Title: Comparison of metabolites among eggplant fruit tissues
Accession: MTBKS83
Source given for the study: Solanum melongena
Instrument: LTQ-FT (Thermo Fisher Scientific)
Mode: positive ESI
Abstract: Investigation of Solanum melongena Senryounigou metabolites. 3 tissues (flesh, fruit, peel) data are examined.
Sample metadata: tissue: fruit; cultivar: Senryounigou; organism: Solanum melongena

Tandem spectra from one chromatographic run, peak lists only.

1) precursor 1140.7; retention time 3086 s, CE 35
1123.7 9
1122.7 21
1121.7 37
1084.7 6
1083.7 19
1082.7 61
1081.6 100

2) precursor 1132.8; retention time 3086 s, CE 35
1101.4 100

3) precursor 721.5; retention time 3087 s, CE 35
596.6 7
595.5 100
317.4 5

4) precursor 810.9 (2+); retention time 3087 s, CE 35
1222.7 11
1221.7 11
1165.6 16
1164.6 31
1065.5 15
793.7 11
788.1 29
737.1 98
736.4 81
723.1 14
722.5 18
681.0 15
680.1 100
666.2 29

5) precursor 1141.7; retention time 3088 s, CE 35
1123.7 10
1122.7 25
1121.7 39
1084.8 7
1083.7 21
1082.7 61
1081.7 100
1010.6 4

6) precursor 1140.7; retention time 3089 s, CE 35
1123.8 10
1122.7 21
1121.7 39
1083.7 20
1082.7 57
1081.6 100
1053.7 5
1010.7 4

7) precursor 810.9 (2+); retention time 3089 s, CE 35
1222.6 6
1221.7 11
1165.6 14
1164.5 16
1065.5 7
793.2 6
788.2 17
737.6 28
736.6 100
727.5 6
722.6 17
681.1 13
680.0 58
666.1 18

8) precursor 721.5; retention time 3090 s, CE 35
596.6 17
595.5 100

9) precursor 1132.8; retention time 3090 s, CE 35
1102.4 4
1101.4 100

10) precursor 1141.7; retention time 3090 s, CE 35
1123.7 8
1122.7 22
1121.7 34
1084.7 8
1083.7 26
1082.7 58
1081.7 100
1010.6 4

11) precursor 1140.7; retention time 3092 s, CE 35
1123.7 8
1122.7 23
1121.7 35
1084.7 6
1083.7 21
1082.7 55
1081.7 100
1010.6 4

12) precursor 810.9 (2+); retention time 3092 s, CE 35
1221.7 11
1165.6 11
1164.6 21
1066.6 6
1065.6 8
793.3 12
788.0 11
737.6 21
736.6 100
722.6 17
681.6 6
680.6 33
680.0 35
666.1 23

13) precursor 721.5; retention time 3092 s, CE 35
596.6 16
595.5 100

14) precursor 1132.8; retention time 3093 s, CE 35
1101.5 100
665.2 5

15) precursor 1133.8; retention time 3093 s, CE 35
1102.5 44
1101.5 100

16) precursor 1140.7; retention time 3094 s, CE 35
1123.7 7
1122.7 20
1121.7 36
1084.8 6
1083.7 24
1082.7 59
1081.7 100

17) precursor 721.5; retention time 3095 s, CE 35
596.6 14
595.5 100

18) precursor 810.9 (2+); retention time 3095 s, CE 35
1221.8 8
1165.6 10
1164.6 19
1065.5 7
788.3 12
737.5 21
736.6 100
727.8 6
723.7 6
722.6 16
680.9 12
680.1 62
667.1 6
666.1 13

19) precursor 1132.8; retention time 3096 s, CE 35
1101.4 100
1043.4 4

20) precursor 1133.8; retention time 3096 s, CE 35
1102.6 46
1101.5 100

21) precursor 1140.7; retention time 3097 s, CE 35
1123.7 9
1122.6 19
1121.6 34
1084.6 5
1083.7 22
1082.7 55
1081.6 100
1053.7 4

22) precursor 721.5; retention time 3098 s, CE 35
596.6 13
595.5 100

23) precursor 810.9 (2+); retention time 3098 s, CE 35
1222.7 8
1221.5 11
1165.6 8
1164.6 18
1065.6 12
793.3 8
787.8 11
737.6 17
736.6 100
722.7 13
680.6 36
679.8 36
666.5 11
665.9 10

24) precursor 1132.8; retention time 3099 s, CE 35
1102.6 6
1101.5 100
1043.5 4

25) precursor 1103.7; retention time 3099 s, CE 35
1084.7 13
1083.7 28
1044.6 18
1043.6 37
893.4 11
892.4 15
667.4 11
666.4 39
665.4 100
648.3 8
647.4 16
607.4 8
486.3 15
485.4 13

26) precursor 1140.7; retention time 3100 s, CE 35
1123.8 9
1122.7 18
1121.7 35
1084.7 5
1083.6 23
1082.7 50
1081.6 100

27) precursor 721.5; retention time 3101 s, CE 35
596.6 20
595.5 100
317.2 4

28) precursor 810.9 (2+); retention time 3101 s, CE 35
1222.7 8
1221.7 15
1165.6 14
1164.5 25
1065.5 9
794.0 6
788.4 17
737.6 22
736.6 100
727.8 7
722.6 13
681.0 11
680.1 66
666.1 18

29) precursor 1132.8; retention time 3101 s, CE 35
1101.5 100

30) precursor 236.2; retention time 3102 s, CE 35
87.1 6
86.1 100

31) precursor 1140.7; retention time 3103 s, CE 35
1123.7 11
1122.7 24
1121.7 44
1084.7 7
1083.7 25
1082.7 61
1081.7 100

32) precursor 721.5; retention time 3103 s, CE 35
596.5 11
595.5 100
317.4 4

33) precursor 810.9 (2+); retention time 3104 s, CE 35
1222.6 7
1221.6 9
1165.6 11
1164.6 20
1065.5 7
793.6 12
788.3 18
737.6 25
736.7 100
727.8 7
722.7 20
680.6 24
679.9 39
666.1 20

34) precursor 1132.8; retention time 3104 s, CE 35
1101.5 100

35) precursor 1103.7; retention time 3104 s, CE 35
1084.7 13
1083.7 20
1044.6 21
1043.5 39
892.4 12
834.6 7
666.4 43
665.3 100
648.4 10
647.3 21
632.3 7
607.4 12
486.3 12
485.4 15

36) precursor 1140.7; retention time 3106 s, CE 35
1123.7 9
1122.7 25
1121.7 39
1084.8 5
1083.7 20
1082.7 58
1081.7 100
1010.6 4

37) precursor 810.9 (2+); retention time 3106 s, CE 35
1222.7 6
1221.7 9
1165.5 8
1164.6 18
1066.7 7
1065.6 9
793.2 10
788.2 16
737.6 23
736.7 100
722.7 16
681.1 10
680.1 63
666.1 19

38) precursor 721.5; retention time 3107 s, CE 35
596.5 15
595.5 100

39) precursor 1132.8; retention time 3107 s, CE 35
1101.5 100
1083.7 4
1043.5 4

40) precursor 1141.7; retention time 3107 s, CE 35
1123.7 10
1122.7 25
1121.6 38
1084.7 7
1083.7 23
1082.7 59
1081.6 100
1010.6 5

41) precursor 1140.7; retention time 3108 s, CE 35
1123.7 9
1122.7 24
1121.7 42
1084.6 5
1083.7 18
1082.7 51
1081.7 100
1053.7 5
1010.7 5

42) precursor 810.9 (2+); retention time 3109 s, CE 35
1221.7 9
1165.6 13
1164.6 21
1065.6 10
793.9 6
793.0 9
788.0 13
737.6 29
736.7 100
723.2 8
722.6 10
681.1 16
680.2 52
666.0 19

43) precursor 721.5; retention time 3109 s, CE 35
596.6 19
595.5 100
577.5 4

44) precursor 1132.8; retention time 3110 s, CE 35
1102.4 6
1101.4 100

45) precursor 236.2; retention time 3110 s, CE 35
87.1 6
86.1 100

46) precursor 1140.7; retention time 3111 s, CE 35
1123.7 10
1122.7 23
1121.7 33
1111.7 4
1084.7 8
1083.6 25
1082.7 51
1081.6 100
1010.6 5

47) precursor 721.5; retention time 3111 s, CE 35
596.6 11
595.5 100
577.8 5
317.3 5

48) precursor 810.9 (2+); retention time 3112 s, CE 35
1221.6 10
1165.7 10
1164.6 20
1065.5 8
793.3 6
788.2 16
737.5 18
736.7 100
727.8 7
722.6 13
680.6 33
679.9 36
666.6 9
665.9 13

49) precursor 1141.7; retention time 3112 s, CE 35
1124.7 5
1123.7 9
1122.7 24
1121.7 42
1084.8 8
1083.7 31
1082.7 58
1081.7 100
1010.5 5

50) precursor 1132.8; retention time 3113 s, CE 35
1102.6 6
1101.4 100
1043.2 7

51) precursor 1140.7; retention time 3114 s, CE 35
1123.7 11
1122.7 20
1121.7 42
1083.7 21
1082.7 62
1081.6 100
1053.7 4
1010.6 4

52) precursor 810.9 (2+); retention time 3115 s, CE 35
1222.6 6
1221.7 10
1165.7 16
1164.7 16
1065.6 7
793.2 11
788.2 18
737.6 13
736.7 100
722.7 11
681.1 15
680.1 52
666.7 6
665.9 10

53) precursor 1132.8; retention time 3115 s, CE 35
1102.4 5
1101.5 100

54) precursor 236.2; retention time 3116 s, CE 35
87.1 6
86.1 100

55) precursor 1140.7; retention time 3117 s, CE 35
1123.8 10
1122.7 21
1121.7 39
1084.7 6
1083.7 23
1082.7 61
1081.6 100
1010.5 7

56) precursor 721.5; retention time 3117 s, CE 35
596.6 17
595.5 100
317.4 4

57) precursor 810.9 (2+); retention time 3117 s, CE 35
1221.6 8
1165.6 16
1164.7 17
1065.5 9
793.3 7
788.7 13
788.0 6
737.5 15
736.7 100
723.1 9
722.4 9
681.1 12
680.1 52
666.1 14

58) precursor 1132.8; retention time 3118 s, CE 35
1102.5 7
1101.4 100
1043.5 6

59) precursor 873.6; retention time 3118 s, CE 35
595.4 6
594.4 39
593.4 100
592.3 16
535.4 5
534.4 22
533.4 53

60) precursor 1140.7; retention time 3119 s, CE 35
1123.7 11
1122.7 22
1121.7 36
1084.7 6
1083.7 23
1082.6 52
1081.6 100
1053.6 5
1010.5 4
